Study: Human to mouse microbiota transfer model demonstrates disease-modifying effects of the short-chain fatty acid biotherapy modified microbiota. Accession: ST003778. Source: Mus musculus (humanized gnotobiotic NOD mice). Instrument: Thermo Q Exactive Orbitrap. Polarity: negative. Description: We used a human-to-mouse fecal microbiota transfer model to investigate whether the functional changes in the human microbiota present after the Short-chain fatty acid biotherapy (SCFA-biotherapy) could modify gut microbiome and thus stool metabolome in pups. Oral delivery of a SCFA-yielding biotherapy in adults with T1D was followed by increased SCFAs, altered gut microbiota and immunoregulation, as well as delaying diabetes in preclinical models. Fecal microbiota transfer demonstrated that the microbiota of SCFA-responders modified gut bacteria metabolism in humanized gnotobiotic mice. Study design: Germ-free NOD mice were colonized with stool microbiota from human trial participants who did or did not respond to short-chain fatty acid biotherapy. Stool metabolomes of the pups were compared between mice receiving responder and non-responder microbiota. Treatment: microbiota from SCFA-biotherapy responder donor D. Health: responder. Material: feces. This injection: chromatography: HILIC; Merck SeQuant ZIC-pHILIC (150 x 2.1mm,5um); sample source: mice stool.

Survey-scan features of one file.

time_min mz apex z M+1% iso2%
16.99 306.113 3.3e5 - - -
16.99 327.108 3.1e5 - - -
17.00 217.035 4.3e5 - - -
17.00 345.027 3.0e5 - - -
17.00 351.039 2.7e5 - - -
17.02 635.204 5.3e5 1 29 -
17.02 263.115 3.9e5 - - -
17.03 307.072 1.3e6 - - -
17.03 277.140 5.4e5 - - -
17.03 160.944 3.2e5 - - -
17.03 544.188 2.8e5 - - -
17.03 343.089 2.7e5 - - -
17.05 96.970 6.8e5 - - -
17.05 156.939 3.7e5 1 16 -
17.05 455.058 3.6e5 - - -
17.05 493.014 3.2e5 - - -
17.05 340.126 2.6e5 - - -
17.06 377.086 4.5e5 1 15 -
17.08 393.058 1.1e6 - - -
17.08 397.209 4.6e5 1 23 -
17.09 339.129 1.2e6 - - -
17.11 261.073 8.2e5 - - -
17.11 438.126 3.7e5 - - -
17.12 635.299 3.1e5 1 42 -
17.12 233.114 3.0e5 - - -
17.15 390.146 2.9e5 - - -
17.15 515.125 2.5e5 - - -
17.17 665.214 2.7e6 1 27 -
17.17 291.156 5.3e5 1 12 -
17.17 703.169 5.3e5 - - -
17.17 347.121 2.8e5 - - -
17.17 191.020 2.5e5 - - -
17.18 450.209 9.4e5 - - -
17.18 299.136 6.4e5 - - -
17.18 400.147 5.8e5 - - -
17.18 389.167 5.2e5 - - -
17.18 333.142 3.4e5 - - -
17.20 322.078 3.8e5 - - -
17.20 715.472 2.6e5 - - -
17.20 372.105 2.5e5 - - -
17.23 488.309 4.6e5 - - -
17.23 797.256 2.5e5 1 45 -
17.24 325.107 1.0e6 - - -
17.31 380.077 3.0e5 - - -
17.34 239.056 1.7e6 - - -
17.34 451.191 6.3e5 - - -
17.35 276.072 2.7e5 - - -
17.37 345.108 4.0e5 - - -
17.37 458.111 2.8e5 1 19 20
17.37 423.198 2.8e5 - - -
17.38 827.267 5.2e5 1 41 -
17.38 351.098 5.1e5 - - -
17.38 226.036 4.4e5 - - -
17.40 179.056 8.9e5 - - -
17.41 96.970 8.2e5 - - -
17.41 275.136 7.2e5 1 12 -
17.41 740.494 4.2e5 - - -
17.41 251.140 3.2e5 - - -
17.41 411.108 2.6e5 - - -
17.43 289.140 2.5e5 - - -
17.44 420.156 2.5e6 1 17 5
17.44 398.192 4.9e5 - - -
17.49 190.051 4.4e5 - - -
17.51 381.108 2.4e6 1 14 5
17.51 198.041 2.7e5 - - -
17.52 278.045 3.7e5 1 18 -
17.52 424.195 2.7e5 - - -
17.57 341.109 3.2e5 - - -
17.63 241.060 5.4e5 - - -
17.63 456.136 4.6e5 1 22 -
17.66 275.089 3.8e5 - - -
17.66 261.146 3.0e5 1 18 -
17.68 225.086 7.1e5 1 11 -
17.68 236.023 4.1e5 - - -
17.69 319.162 1.4e6 1 18 -
17.69 213.007 5.4e5 1 7 -
17.69 251.023 4.8e5 1 11 -
17.72 233.114 7.1e5 1 13 -
17.75 305.034 1.5e6 1 14 5
17.75 333.141 3.2e5 1 13 -
17.82 389.168 2.7e5 - - -
17.85 262.994 4.2e5 1 9 -
17.86 454.205 2.4e6 1 24 4
17.86 387.060 5.5e5 1 16 -
17.86 377.168 3.3e5 - - -
17.86 205.035 3.0e5 - - -
17.89 246.062 4.5e5 1 8 -
17.89 305.147 3.7e5 1 11 -
17.91 379.093 5.4e5 1 11 -
17.93 386.084 2.8e5 1 23 -
17.93 369.067 2.5e5 - - -
17.96 225.040 5.5e5 1 12 -
17.97 178.966 6.0e5 - - -
17.99 237.040 3.5e5 1 15 -
18.00 249.004 2.6e5 - - -
18.02 152.986 5.7e5 - - -
18.04 262.057 5.4e5 1 12 -
18.05 380.076 4.5e5 1 16 -
18.10 514.325 1.1e6 - - -
18.13 225.007 1.1e6 1 8 5
18.13 479.199 9.5e5 - - -
18.13 189.088 6.1e5 1 10 -
18.13 199.969 6.0e5 - - -
18.18 243.018 1.0e6 - - -
18.21 381.108 8.7e5 1 16 5
18.21 339.087 3.2e5 1 13 -
18.22 359.125 8.1e5 1 22 -
18.25 96.960 1.3e6 - - -
18.27 244.167 1.1e6 1 13 -
18.35 168.981 1.1e6 - - -
18.37 96.960 1.9e6 - - -
18.37 357.140 5.1e5 1 16 -
18.40 241.002 4.3e5 1 10 -
18.44 96.970 6.5e5 - - -
18.44 515.328 3.2e5 - - -
18.44 253.002 2.7e5 - - -
18.46 244.046 4.4e5 1 14 -
18.46 297.065 4.2e5 - - -
18.57 286.023 2.6e5 - - -
18.60 205.035 4.1e5 - - -
18.65 268.046 3.0e5 - - -
18.68 220.976 1.6e6 1 8 5
18.68 279.018 1.0e6 1 10 4
18.68 173.009 9.4e5 1 7 -
18.68 129.019 3.1e5 - - -
18.69 182.997 7.3e5 1 4 -
18.69 281.031 5.9e5 1 21 -
18.69 301.023 4.2e5 1 11 -
18.69 424.151 2.5e5 - - -
18.69 358.090 2.5e5 1 23 -
18.71 158.934 4.5e5 - - -
18.71 198.992 3.8e5 - - -
18.73 111.009 3.0e5 - - -
18.74 88.988 4.7e5 - - -
18.74 260.041 3.6e5 1 12 -
18.74 208.976 3.3e5 - - -
18.76 118.942 2.0e6 - - -
18.76 285.028 4.8e5 - - -
18.77 98.956 5.7e5 - - -
18.77 157.014 5.3e5 1 7 -
18.79 194.927 1.2e6 - - -
18.79 216.909 7.3e5 - - -
18.80 234.992 2.6e5 - - -
18.82 152.918 7.7e5 - - -
18.82 355.034 3.5e5 - - -
18.85 264.018 3.1e5 - - -
19.00 96.970 6.4e5 - - -
19.05 349.161 7.8e5 - - -
19.07 160.950 3.2e5 - - -
19.08 317.051 6.9e5 1 13 -
19.13 344.073 3.8e5 - - -
19.13 238.987 3.7e5 1 7 -
19.21 381.108 6.5e5 - - -
19.24 210.992 1.0e6 1 6 -
19.32 254.982 4.4e5 - - -
19.35 261.007 7.9e5 - - -
19.44 254.013 8.3e5 - - -
19.52 317.147 3.3e5 - - -
19.58 96.970 6.4e5 - - -
19.60 168.981 9.5e5 1 4 4
19.63 197.009 2.6e5 - - -
19.66 740.494 3.4e5 - - -
19.68 302.052 1.2e6 1 13 -
19.71 514.324 1.2e6 - - -
19.84 298.024 3.6e5 1 8 -
19.96 313.156 2.9e5 1 21 -
20.11 288.036 8.1e5 1 11 -
20.11 96.970 5.8e5 - - -
20.12 515.327 3.5e5 - - -
20.12 116.928 2.5e5 - - -
20.15 451.022 2.8e5 - - -
20.17 96.970 5.7e5 - - -
20.31 261.007 1.5e6 1 11 4
20.33 231.992 3.1e5 1 9 -
20.34 385.093 3.6e5 1 26 -
20.40 487.305 1.0e6 - - -
20.40 96.970 6.5e5 - - -
20.40 489.303 3.9e5 - - -
20.42 307.151 1.8e6 1 14 -
20.47 424.230 1.5e6 1 19 4
20.47 362.229 5.1e5 1 18 -
20.47 488.309 3.0e5 - - -
20.50 334.035 4.0e5 1 13 -
20.55 397.103 5.7e5 1 15 7
20.58 338.172 2.9e5 1 20 -
20.59 96.970 5.7e5 - - -
20.70 197.009 5.1e5 1 10 -
20.74 96.970 5.3e5 - - -
20.74 479.199 2.5e5 1 21 7
20.75 399.236 7.9e5 1 18 -
20.80 411.236 2.6e5 1 27 -
20.80 409.220 2.5e5 1 22 -
20.81 245.012 7.7e5 1 12 -
20.83 201.136 3.0e5 1 12 -
20.84 355.210 7.9e5 1 16 3
20.86 429.247 3.3e5 - - -
20.88 96.970 5.6e5 - - -
20.88 344.182 4.5e5 1 18 -
20.96 351.204 4.8e5 1 18 -
20.97 96.970 5.3e5 - - -
